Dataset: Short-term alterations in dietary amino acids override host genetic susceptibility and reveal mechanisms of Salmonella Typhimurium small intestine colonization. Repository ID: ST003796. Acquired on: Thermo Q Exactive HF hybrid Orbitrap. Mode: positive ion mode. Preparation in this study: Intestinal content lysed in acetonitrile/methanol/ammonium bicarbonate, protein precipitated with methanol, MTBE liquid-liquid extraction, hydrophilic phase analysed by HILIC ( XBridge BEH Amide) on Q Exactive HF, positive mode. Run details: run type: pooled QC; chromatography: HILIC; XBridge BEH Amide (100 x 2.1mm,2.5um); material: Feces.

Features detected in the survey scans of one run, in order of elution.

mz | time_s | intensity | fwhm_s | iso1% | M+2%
402.285 | 132 | 1.6e6 | 8 | 21 | -
494.324 | 133 | 1.7e6 | 11 | 25 | -
510.389 | 133 | 5.9e5 | 8 | 35 | -
514.265 | 133 | 5.7e5 | 10 | - | -
124.082 | 133 | 5.6e5 | 12 | - | -
784.585 | 133 | 4.3e5 | 11 | - | -
102.128 | 134 | 1.3e6 | 8 | - | -
127.050 | 134 | 1.0e6 | 7 | - | -
587.372 | 134 | 5.8e5 | 11 | - | -
482.359 | 134 | 5.3e5 | 13 | 33 | 16
417.118 | 134 | 5.1e5 | 12 | - | -
522.286 | 136 | 8.3e5 | 23 | - | -
216.102 | 136 | 5.8e5 | 7 | - | -
392.254 | 136 | 4.5e5 | 11 | - | -
331.205 | 137 | 1.5e6 | 12 | 21 | 8
556.258 | 137 | 1.1e6 | 9 | - | -
92.037 | 137 | 7.4e5 | 22 | - | -
500.358 | 137 | 4.9e5 | 12 | - | -
545.363 | 138 | 4.3e5 | 14 | - | -
338.171 | 138 | 5.7e5 | 6 | 16 | -
468.309 | 139 | 6.6e5 | 14 | - | -
519.334 | 139 | 2.6e6 | 6 | - | -
561.338 | 140 | 6.4e5 | 10 | 35 | -
995.568 | 140 | 1.4e6 | 13 | - | -
1001.604 | 140 | 1.3e6 | 15 | - | -
478.293 | 140 | 5.9e5 | 14 | 26 | -
517.376 | 140 | 5.4e5 | 16 | - | -
410.181 | 141 | 1.3e6 | 10 | - | -
981.622 | 141 | 3.9e5 | 9 | 68 | 23
328.187 | 141 | 8.6e5 | 9 | - | -
484.289 | 141 | 5.5e5 | 18 | - | -
517.367 | 141 | 4.8e5 | 15 | - | -
121.040 | 141 | 6.3e5 | 1 | - | -
140.054 | 142 | 2.3e6 | 2 | - | -
533.313 | 142 | 2.1e6 | 6 | - | -
502.300 | 142 | 1.3e6 | 16 | - | -
1016.631 | 142 | 3.9e5 | 13 | - | -
480.308 | 143 | 7.9e5 | 15 | - | -
126.022 | 143 | 4.7e5 | 15 | - | -
502.310 | 143 | 1.5e6 | 15 | - | -
638.347 | 143 | 1.3e6 | 5 | 35 | 8
996.571 | 143 | 9.8e5 | 13 | 66 | -
466.291 | 143 | 8.5e5 | 19 | - | -
129.330 | 143 | 4.8e5 | 16 | - | -
519.114 | 143 | 4.2e5 | 9 | - | -
1014.582 | 143 | 1.2e6 | 16 | - | -
650.390 | 143 | 7.0e5 | 13 | - | -
652.326 | 143 | 5.0e5 | 7 | 46 | -
1002.605 | 143 | 4.5e5 | 15 | - | -
1017.630 | 143 | 4.1e5 | 3 | - | -
520.332 | 143 | 1.0e6 | 8 | - | -
121.040 | 144 | 1.1e6 | 5 | - | -
301.118 | 144 | 6.4e5 | 9 | 21 | -
499.320 | 144 | 4.2e5 | 22 | - | -
140.047 | 144 | 4.0e5 | 6 | - | -
536.166 | 144 | 7.0e5 | 14 | 51 | 43
575.373 | 144 | 5.0e5 | 18 | - | -
93.045 | 144 | 3.9e5 | 6 | - | -
489.310 | 145 | 8.7e5 | 12 | - | -
1031.610 | 145 | 4.5e5 | 14 | - | -
74.096 | 145 | 2.4e6 | 7 | - | -
1013.580 | 145 | 2.0e6 | 17 | - | -
621.266 | 145 | 8.6e5 | 7 | 50 | -
468.345 | 145 | 6.9e5 | 7 | - | -
466.278 | 145 | 6.8e5 | 20 | - | -
1015.582 | 145 | 6.7e5 | 12 | - | -
340.187 | 145 | 5.4e5 | 11 | 21 | -
369.166 | 147 | 2.2e6 | 7 | 25 | -
454.293 | 147 | 1.3e6 | 14 | - | -
151.075 | 147 | 7.6e5 | 9 | - | -
102.128 | 147 | 6.7e5 | 6 | - | -
573.357 | 147 | 5.7e5 | 14 | - | -
1030.607 | 147 | 7.2e5 | 14 | - | -
462.268 | 147 | 3.9e5 | 16 | - | -
581.355 | 147 | 1.1e6 | 15 | - | -
132.825 | 147 | 4.1e5 | 18 | - | -
228.196 | 147 | 4.2e5 | 59 | - | -
457.338 | 148 | 6.5e5 | 15 | - | -
339.155 | 148 | 7.2e5 | 6 | - | -
478.262 | 148 | 6.2e5 | 24 | - | -
205.064 | 148 | 4.5e5 | 15 | - | -
184.108 | 149 | 5.6e5 | 9 | - | -
358.270 | 149 | 1.1e6 | 12 | 24 | -
556.331 | 149 | 9.0e5 | 14 | 38 | -
760.585 | 149 | 5.1e5 | 19 | - | -
850.251 | 149 | 4.9e5 | 10 | 75 | 57
218.096 | 150 | 5.2e5 | 9 | - | -
985.585 | 150 | 4.2e5 | 11 | - | -
243.134 | 150 | 2.0e6 | 8 | 14 | -
504.318 | 150 | 1.6e6 | 14 | 14 | -
92.037 | 150 | 8.0e5 | 16 | - | -
150.091 | 151 | 6.5e5 | 8 | - | -
160.108 | 151 | 5.9e5 | 9 | - | -
457.212 | 151 | 4.8e5 | 9 | - | -
450.267 | 152 | 5.6e5 | 16 | - | -
74.097 | 153 | 2.6e6 | 2 | - | -
144.102 | 153 | 4.5e5 | 9 | - | -
74.096 | 154 | 2.9e6 | 2 | - | -
102.128 | 154 | 5.3e5 | 6 | - | -
116.107 | 154 | 4.7e5 | 7 | - | -
560.340 | 155 | 5.3e5 | 9 | - | -
74.096 | 155 | 3.0e6 | 2 | - | -
559.342 | 155 | 7.2e5 | 20 | - | -
546.321 | 155 | 4.3e5 | 7 | 28 | -
566.336 | 155 | 5.7e5 | 15 | - | -
925.520 | 156 | 6.7e5 | 7 | 47 | 18
176.128 | 156 | 5.2e5 | 7 | 11 | -
486.288 | 157 | 5.0e5 | 23 | 32 | -
555.310 | 157 | 5.4e5 | 11 | - | -
761.302 | 158 | 7.0e5 | 14 | 43 | -
124.039 | 158 | 6.6e5 | 5 | 7 | -
346.222 | 159 | 5.2e5 | 10 | - | -
374.254 | 159 | 4.9e5 | 11 | 22 | -
100.112 | 160 | 5.2e5 | 8 | - | -
102.128 | 160 | 5.2e5 | 8 | 10 | -
92.037 | 162 | 7.0e5 | 6 | - | -
261.145 | 163 | 1.2e6 | 6 | - | -
245.096 | 163 | 1.1e6 | 9 | 13 | 7
483.343 | 163 | 8.4e5 | 8 | 38 | 7
116.071 | 163 | 5.4e5 | 3 | - | -
332.181 | 163 | 3.8e5 | 6 | - | -
246.170 | 163 | 1.8e6 | 9 | - | -
466.316 | 163 | 1.6e6 | 7 | 30 | -
296.161 | 163 | 4.9e5 | 7 | - | -
536.265 | 164 | 8.6e5 | 11 | - | -
378.239 | 164 | 6.4e5 | 11 | 26 | -
443.323 | 164 | 4.7e5 | 13 | 26 | -
491.189 | 165 | 4.3e5 | 8 | 41 | -
180.102 | 165 | 7.9e5 | 9 | 12 | -
488.239 | 165 | 6.6e5 | 8 | 18 | -
630.421 | 166 | 4.4e5 | 10 | 38 | -
97.076 | 168 | 7.8e5 | 3 | - | -
92.037 | 168 | 6.8e5 | 4 | - | -
162.076 | 168 | 3.9e5 | 19 | - | -
553.294 | 168 | 8.5e5 | 10 | - | -
786.601 | 168 | 6.1e5 | 28 | - | -
212.103 | 168 | 5.9e5 | 8 | - | -
666.385 | 168 | 4.5e5 | 16 | 40 | -
301.118 | 168 | 4.3e5 | 8 | 19 | -
195.077 | 168 | 3.8e5 | 7 | - | -
128.082 | 168 | 4.7e5 | 8 | - | -
97.076 | 169 | 7.9e5 | 1 | 7 | -
102.128 | 169 | 5.4e5 | 12 | - | -
344.207 | 170 | 9.3e5 | 9 | - | -
97.076 | 170 | 8.3e5 | 2 | - | -
253.106 | 170 | 6.2e5 | 10 | - | -
376.224 | 170 | 5.4e5 | 22 | - | -
406.207 | 171 | 7.0e5 | 10 | 22 | -
247.144 | 171 | 4.5e5 | 10 | 38 | -
541.302 | 173 | 4.6e5 | 9 | - | -
425.239 | 173 | 4.0e5 | 7 | - | -
582.328 | 174 | 9.0e5 | 10 | 48 | -
263.103 | 174 | 7.8e5 | 6 | - | -
528.375 | 174 | 1.0e6 | 12 | 41 | 10
429.234 | 174 | 5.2e5 | 8 | - | -
302.196 | 174 | 1.2e6 | 7 | - | -
344.254 | 175 | 2.2e6 | 15 | - | -
441.307 | 176 | 6.7e5 | 9 | - | -
345.258 | 177 | 4.3e5 | 12 | - | -
468.250 | 178 | 8.1e5 | 17 | - | -
126.022 | 178 | 1.3e6 | 6 | - | -
518.304 | 178 | 2.4e6 | 6 | - | -
433.134 | 178 | 4.7e5 | 7 | - | -
503.119 | 179 | 3.9e5 | 4 | - | -
530.215 | 179 | 5.6e5 | 3 | - | -
473.279 | 180 | 4.6e5 | 8 | - | -
303.333 | 180 | 4.5e5 | 5 | - | -
518.302 | 181 | 2.4e6 | 2 | - | -
291.097 | 181 | 4.8e5 | 5 | - | -
189.069 | 181 | 3.9e5 | 9 | - | -
133.332 | 181 | 1.3e6 | 20 | - | -
533.401 | 181 | 5.3e5 | 18 | - | -
417.234 | 181 | 5.2e5 | 6 | - | -
533.363 | 182 | 2.0e6 | 15 | 22 | -
83.061 | 182 | 6.4e5 | 8 | - | -
151.061 | 182 | 5.7e5 | 7 | - | -
536.464 | 182 | 5.5e5 | 3 | - | -
429.307 | 182 | 4.3e5 | 23 | - | -
783.460 | 182 | 7.5e5 | 6 | - | -
355.263 | 182 | 3.9e5 | 15 | - | -
537.327 | 183 | 1.1e6 | 20 | - | -
533.387 | 183 | 9.4e5 | 18 | - | -
437.163 | 183 | 4.1e5 | 8 | - | -
1041.607 | 183 | 7.5e5 | 6 | - | -
497.305 | 183 | 1.7e6 | 18 | - | -
126.022 | 183 | 1.5e6 | 2 | - | -
518.302 | 184 | 2.7e6 | 5 | - | -
436.160 | 184 | 2.0e6 | 11 | - | -
496.273 | 184 | 1.1e6 | 18 | - | -
114.730 | 184 | 7.1e5 | 18 | - | -
105.070 | 184 | 5.3e5 | 20 | - | -
1032.091 | 184 | 1.1e6 | 16 | - | -
560.339 | 184 | 7.8e5 | 21 | - | -
1035.595 | 184 | 9.4e5 | 17 | - | -
483.277 | 184 | 8.3e5 | 21 | - | -
794.461 | 184 | 4.4e5 | 5 | - | -
536.462 | 185 | 7.1e5 | 6 | - | -
530.216 | 185 | 7.6e5 | 6 | - | -
318.181 | 185 | 1.7e6 | 10 | - | -
516.254 | 185 | 5.6e5 | 20 | - | -
